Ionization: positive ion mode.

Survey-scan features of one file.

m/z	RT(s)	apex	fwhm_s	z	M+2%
147.122	452	8.5e1	9	-	-
283.067	452	3.5e1	2	-	-
177.135	453	6.4e1	2	-	-
366.154	453	1.0e2	7	-	-
507.368	453	6.0e1	6	-	-
369.207	453	5.9e1	8	-	-
267.077	453	5.3e1	3	-	-
107.087	453	1.4e1	4	-	-
278.226	454	8.5e1	6	-	-
159.118	454	6.0e1	4	-	-
167.146	454	2.5e1	3	-	-
121.099	454	1.3e1	7	-	-
667.241	454	1.0e1	5	-	-
385.166	454	1.0e2	5	-	-
720.413	454	3.5e1	6	-	-
617.279	454	1.8e1	3	-	-
330.260	454	1.3e1	4	-	-
177.128	455	5.9e1	5	-	-
141.968	455	5.0e1	7	-	-
259.203	455	2.9e1	3	-	-
159.964	455	1.3e1	4	-	-
712.411	456	3.6e1	5	-	-
112.016	456	3.1e1	7	-	-
308.103	456	2.9e1	8	-	-
683.479	457	1.1e2	8	-	-
213.156	457	1.0e2	4	-	-
267.071	457	5.6e1	5	-	-
186.966	457	4.5e1	6	-	-
389.170	457	3.8e1	5	-	-
308.083	457	3.1e1	6	-	-
696.386	457	2.7e1	6	-	-
117.069	457	1.4e1	3	-	-
131.090	457	9.8e0	4	-	-
348.281	458	6.1e1	5	-	-
107.083	458	2.4e1	5	-	-
601.317	459	8.0e1	4	-	-
133.106	459	6.2e1	8	-	-
155.116	459	9.2e0	4	-	-
109.100	459	2.2e1	3	-	-
110.023	459	1.8e1	4	-	-
172.001	459	1.2e1	4	-	-
135.117	460	5.7e1	5	-	-
119.090	460	5.5e1	3	-	-
535.297	461	3.8e1	4	-	-
141.963	462	5.0e1	7	-	-
197.156	462	1.1e2	4	-	-
119.087	462	5.8e1	4	-	-
297.110	462	1.7e1	6	-	-
751.342	462	1.2e1	4	-	-
128.952	463	5.1e1	8	-	-
524.267	463	3.3e1	6	-	-
277.092	463	2.1e1	4	-	-
115.970	463	1.8e1	8	-	-
268.083	464	4.2e1	3	-	-
140.004	464	1.7e1	3	-	-
151.154	464	6.8e0	2	-	-
100.509	465	1.6e1	10	-	-
258.900	466	1.5e1	5	-	-
110.019	467	2.6e1	6	-	-
186.962	468	4.7e1	6	-	-
126.967	469	1.3e1	3	-	-
1461.500	470	2.8e1	7	-	-
114.980	470	9.9e0	4	-	-
128.953	470	7.1e1	7	-	-
115.969	470	2.2e1	5	-	-
111.115	470	6.1e0	4	-	-
141.966	471	8.1e1	11	-	-
139.985	472	2.8e1	3	-	-
313.266	472	1.4e1	3	-	-
130.967	472	5.9e1	4	-	-
112.963	472	1.5e1	5	-	-
110.021	473	2.8e1	4	-	-
110.015	473	2.6e1	7	-	-
111.984	474	2.8e1	3	-	-
640.252	474	2.1e1	3	-	-
115.969	475	2.6e1	7	-	-
114.975	475	1.3e1	5	-	-
113.012	475	8.1e0	5	-	-
531.297	475	5.3e1	4	-	-
149.963	475	1.5e1	3	-	-
102.088	475	5.1e0	7	-	-
114.081	476	9.9e0	6	-	-
139.020	476	7.1e0	2	-	-
550.314	477	9.9e1	6	-	-
112.017	477	6.4e1	33	-	-
139.992	477	3.1e1	8	-	-
679.273	477	1.7e1	5	-	-
102.096	477	8.1e0	4	-	-
169.988	478	3.0e1	6	-	-
236.954	478	9.1e0	3	-	-
638.248	478	9.7e1	6	1	-
607.315	478	7.2e1	10	-	-
485.321	478	1.9e1	5	-	-
301.263	479	7.0e1	4	-	-
127.975	479	7.1e0	7	-	-
299.244	480	3.7e1	4	-	-
547.287	480	3.3e1	5	-	-
114.069	480	1.2e1	7	-	-
141.966	480	7.1e1	3	-	-
186.963	480	6.3e1	15	-	-
171.999	480	1.9e1	6	-	-
636.280	481	1.4e1	2	-	-
176.983	481	8.1e0	5	-	-
139.996	484	2.0e1	4	-	-
576.131	484	1.1e1	4	-	-
111.523	484	1.8e1	5	-	-
241.895	485	1.7e1	4	-	-
159.966	485	1.7e1	3	-	-
184.975	485	1.3e1	7	-	-
1469.518	485	1.0e1	6	-	-
505.236	486	1.6e1	4	-	-
100.007	486	5.1e0	3	-	-
128.955	487	8.1e1	12	-	-
110.021	487	3.2e1	17	-	-
142.965	487	8.1e0	5	-	-
199.180	489	5.2e0	6	-	-
114.973	489	1.2e1	5	-	-
1278.889	489	3.0e0	5	-	-
113.967	491	8.9e1	142	-	-
115.972	491	2.5e1	8	-	-
145.941	491	1.6e1	4	-	-
124.959	491	6.1e0	4	-	-
130.020	491	4.1e0	5	-	-
117.967	492	1.1e1	5	-	-
126.948	492	4.1e0	6	-	-
130.971	493	8.1e1	74	-	-
245.889	493	5.1e0	5	-	-
1461.902	494	2.0e1	6	-	-
228.203	495	3.5e1	4	-	-
159.973	495	2.1e1	7	-	-
100.017	495	9.5e0	3	-	-
200.999	495	8.1e0	6	-	-
285.246	495	6.1e0	3	-	-
153.016	496	6.1e0	3	-	-
291.206	496	5.1e0	6	-	-
228.198	496	3.8e1	6	-	-
111.519	496	1.4e1	17	-	-
114.975	496	1.4e1	4	-	-
337.275	496	1.2e1	7	-	-
117.957	497	1.3e1	4	-	-
393.266	497	4.1e0	3	-	-
102.033	498	7.1e0	5	-	-
128.954	498	7.8e1	5	-	-
114.967	498	1.2e1	7	-	-
113.020	498	9.5e0	6	-	-
101.504	499	5.8e0	4	-	-
141.962	499	6.6e1	7	-	-
139.995	500	2.5e1	4	-	-
141.001	500	1.2e1	4	-	-
137.984	500	7.1e0	5	-	-
114.085	500	8.1e0	3	-	-
149.135	501	2.2e1	3	-	-
165.993	501	7.1e0	4	-	-
142.983	502	1.2e1	6	-	-
211.188	502	6.1e0	2	-	-
100.512	502	2.9e1	8	-	-
117.970	503	1.0e1	3	-	-
112.519	504	8.1e0	5	-	-
110.019	504	4.0e1	39	-	-
117.938	504	6.8e0	5	-	-
112.964	505	1.7e1	5	-	-
158.001	505	7.1e0	4	-	-
275.209	505	9.1e0	5	-	-
109.105	505	7.1e0	7	-	-
171.999	506	2.0e1	6	-	-
184.982	506	1.4e1	5	-	-
155.001	506	2.2e1	4	-	-
100.509	507	2.2e1	4	-	-
110.516	508	5.8e0	5	-	-
285.261	508	4.1e0	4	-	-
154.997	509	3.0e1	6	-	-
145.933	509	1.6e1	5	-	-
176.968	509	6.2e0	5	-	-
111.520	512	2.3e1	9	-	-
128.955	512	8.4e1	81	-	-
115.968	512	3.1e1	11	-	-
114.081	512	1.2e1	8	-	-
111.981	513	2.9e1	5	-	-
131.974	513	7.1e0	4	-	-
142.963	513	6.1e0	3	-	-
114.973	514	1.6e1	4	-	-
141.966	514	6.8e1	12	-	-
418.232	514	1.2e1	5	-	-
1477.906	514	3.0e0	6	-	-
113.970	515	8.5e1	5	-	-
126.969	515	9.7e0	5	-	-
137.988	516	1.1e1	4	-	-
139.991	517	3.3e1	15	-	-
171.999	517	1.8e1	6	-	-
102.090	518	9.0e0	3	-	-
142.960	518	7.0e0	4	-	-
100.013	518	6.8e0	8	-	-
112.957	518	1.8e1	8	-	-
149.960	518	9.3e0	4	-	-
139.021	519	8.1e0	4	-	-
331.206	519	5.2e0	4	-	-
265.107	520	5.0e1	3	-	-
113.063	520	1.1e1	5	-	-
186.964	521	5.8e1	3	-	-
125.972	521	5.1e0	4	-	-
159.971	522	1.9e1	7	-	-
143.960	522	1.4e1	3	-	-
126.970	522	8.6e0	5	-	-
137.988	522	7.1e0	4	-	-
241.885	522	2.0e1	5	-	-
100.508	523	2.6e1	6	-	-
113.022	523	1.4e1	5	-	-
172.992	523	1.0e1	2	-	-
207.139	523	9.8e0	5	-	-
169.979	524	1.7e1	6	-	-
577.313	525	4.1e0	6	-	-
102.515	525	4.1e0	4	-	-
154.994	526	3.1e1	5	-	-
159.966	526	1.9e1	7	-	-
111.522	526	1.4e1	5	-	-
176.969	526	9.1e0	3	-	-
141.966	527	7.3e1	5	-	-
102.090	527	7.1e0	6	-	-
129.960	527	1.0e1	7	-	-
182.983	528	2.3e1	3	-	-
114.969	528	1.6e1	5	-	-
417.226	528	7.1e0	4	-	-
112.957	529	1.2e1	7	-	-
113.010	529	1.2e1	3	-	-
239.892	529	5.1e0	4	-	-
139.988	530	2.8e1	6	-	-
145.945	530	1.3e1	4	-	-
143.965	531	2.6e1	5	-	-
243.881	532	8.1e0	3	-	-
114.960	532	7.0e0	4	-	-
130.971	533	8.2e1	13	-	-
275.200	533	5.7e1	5	-	-
467.268	533	4.1e0	4	-	-
111.521	533	1.5e1	3	-	-
143.981	534	1.1e1	5	-	-
1704.823	534	4.1e0	4	-	-
145.960	535	1.1e1	3	-	-
100.507	536	2.3e1	13	-	-
114.072	536	1.0e1	6	-	-
137.986	536	8.1e0	5	-	-
112.956	536	8.1e0	4	-	-
309.197	536	5.1e0	7	-	-
241.895	537	2.4e1	5	-	-
141.965	538	6.0e1	10	-	-
204.974	538	6.1e0	4	-	-
111.984	538	1.9e1	4	-	-
114.080	538	1.0e1	4	-	-
141.005	539	1.1e1	3	-	-
112.965	540	2.1e1	4	-	-
110.017	541	2.9e1	8	-	-
114.969	542	1.1e1	4	-	-
435.242	542	1.0e1	3	-	-
113.010	542	9.0e0	5	-	-
126.976	543	1.1e1	5	-	-
117.934	543	5.5e0	3	-	-
100.511	543	3.3e1	10	-	-
156.990	543	1.6e1	5	-	-
410.177	544	1.1e2	4	-	-
419.238	544	8.7e1	6	-	-
110.022	544	3.2e1	3	-	-
366.045	544	3.0e1	6	-	-
288.303	544	2.8e1	4	-	-
827.289	544	2.2e1	7	-	-
149.035	544	6.9e0	4	-	-
469.106	544	5.1e0	4	-	-
281.108	545	7.0e1	6	-	-
461.278	545	5.1e0	2	-	-
100.015	545	9.1e0	14	-	-
829.282	545	8.9e0	4	-	-
369.175	546	4.9e1	6	-	-
169.986	546	2.0e1	3	-	-
140.997	546	1.9e1	4	-	-
258.902	546	7.1e0	4	-	-
241.879	546	1.6e1	4	-	-
106.077	547	2.6e1	6	-	-
488.128	547	1.4e1	4	-	-
122.066	547	9.1e0	5	-	-
111.988	547	2.8e1	4	-	-
106.071	548	1.6e1	5	-	-
165.983	548	8.1e0	4	-	-
410.173	549	9.4e1	3	-	-
433.249	549	5.7e1	3	-	-
797.378	549	1.6e1	2	-	-
141.966	550	6.0e1	8	-	-
186.967	550	5.1e1	10	-	-
184.992	550	1.8e1	5	-	-
182.989	551	2.1e1	5	-	-
156.985	551	1.3e1	6	-	-
145.972	551	1.1e1	6	-	-
102.100	551	7.7e0	4	-	-
110.513	551	5.1e0	4	-	-
171.995	552	1.5e1	5	-	-
141.002	552	1.0e1	4	-	-
176.972	552	8.1e0	4	-	-
100.509	552	3.0e1	15	-	-
370.201	553	1.1e1	4	-	-
110.021	554	3.3e1	10	-	-
126.982	554	7.5e0	4	-	-
141.983	555	3.0e1	4	-	-
101.070	555	1.2e1	3	-	-
130.971	555	6.4e1	11	-	-
507.269	555	1.7e1	4	-	-
140.989	555	1.0e1	5	-	-
102.093	555	1.0e1	5	-	-
157.999	555	7.1e0	5	-	-
364.129	555	6.1e0	5	-	-
302.983	555	4.1e0	5	-	-
111.515	556	1.7e1	5	-	-
486.265	556	7.1e0	4	-	-
101.502	556	4.1e0	5	-	-
467.292	557	4.9e1	6	-	-
288.295	557	1.3e1	5	-	-
176.978	557	7.1e0	4	-	-
143.965	558	2.4e1	9	-	-
126.951	558	6.1e0	3	-	-
151.970	558	2.2e0	3	-	-
115.970	558	2.8e1	9	-	-
538.195	558	1.7e1	8	-	-
139.017	558	5.1e0	5	-	-
111.980	560	2.7e1	6	-	-
140.954	560	8.1e0	5	-	-
146.972	561	5.1e0	4	-	-
100.510	563	2.8e1	8	-	-
141.966	563	7.4e1	6	-	-
110.515	563	8.1e0	5	-	-
187.969	563	8.1e0	6	-	-
139.031	563	6.1e0	5	-	-
467.286	564	5.7e1	11	-	-
169.981	564	2.4e1	7	-	-
258.912	564	1.4e1	4	-	-
171.170	564	1.0e1	4	-	-
111.982	565	2.2e1	5	-	-
154.998	566	2.5e1	4	-	-
182.995	566	1.9e1	4	-	-
112.521	566	1.4e1	4	-	-
285.239	566	6.3e0	4	-	-
102.033	566	6.1e0	4	-	-
302.988	566	3.0e0	4	-	-
130.971	567	6.0e1	9	-	-
139.993	567	3.0e1	3	-	-
126.963	567	9.1e0	4	-	-
157.007	568	8.9e0	5	-	-
114.086	568	8.1e0	3	-	-
201.011	568	6.1e0	5	-	-
112.953	568	1.2e1	6	-	-
110.024	569	3.5e1	5	-	-
539.198	569	1.4e1	6	-	-
274.874	569	3.0e0	4	-	-
115.966	569	2.8e1	17	-	-
409.158	569	5.9e0	5	-	-
127.964	569	5.0e0	4	-	-
143.967	570	2.2e1	11	-	-
111.522	570	2.1e1	5	-	-
113.017	570	1.5e1	10	-	-
241.893	570	2.5e1	6	-	-
275.203	570	1.7e1	4	-	-
155.012	570	1.1e1	5	-	-
156.973	571	1.3e1	4	-	-
141.968	571	6.9e1	4	1	-
129.040	571	5.1e0	4	-	-
144.988	573	7.1e0	5	-	-
139.996	574	3.6e1	6	-	-
171.992	574	1.4e1	5	-	-
339.294	574	1.1e1	7	-	-
153.987	574	1.1e1	7	-	-
145.960	575	1.7e1	5	-	-
101.009	575	5.1e0	5	-	-
153.020	575	5.1e0	4	-	-
139.990	575	3.7e1	8	-	-
113.012	575	1.6e1	6	-	-
100.007	576	8.1e0	7	-	-
114.967	577	5.9e0	5	-	-
138.980	577	5.2e0	4	-	-
156.976	577	1.3e1	5	-	-
126.963	578	1.0e1	5	-	-
111.974	579	1.7e1	4	-	-
165.997	579	1.0e1	5	-	-
293.222	579	2.5e1	4	-	-
112.521	579	1.6e1	7	-	-
114.076	579	1.5e1	5	-	-
418.250	579	1.2e1	5	-	-
138.999	579	6.1e0	3	-	-
119.062	579	6.1e0	9	-	-
128.959	580	5.6e1	5	-	-
333.216	580	3.2e1	5	-	-
467.281	580	3.2e1	5	-	-
112.019	580	6.5e1	4	-	-
275.204	581	3.8e1	7	-	-
241.885	581	2.6e1	6	-	-
1462.249	581	4.1e0	3	-	-
182.992	582	2.9e1	5	-	-
169.982	583	2.5e1	9	-	-
943.891	583	5.1e0	4	-	-
158.970	584	1.2e2	2	-	-
141.963	584	6.1e1	6	-	-
111.523	584	2.4e1	10	-	-
159.964	584	1.3e1	9	-	-
101.066	584	1.1e1	7	-	-
186.969	585	6.1e1	4	-	-
128.954	585	7.0e1	4	-	-
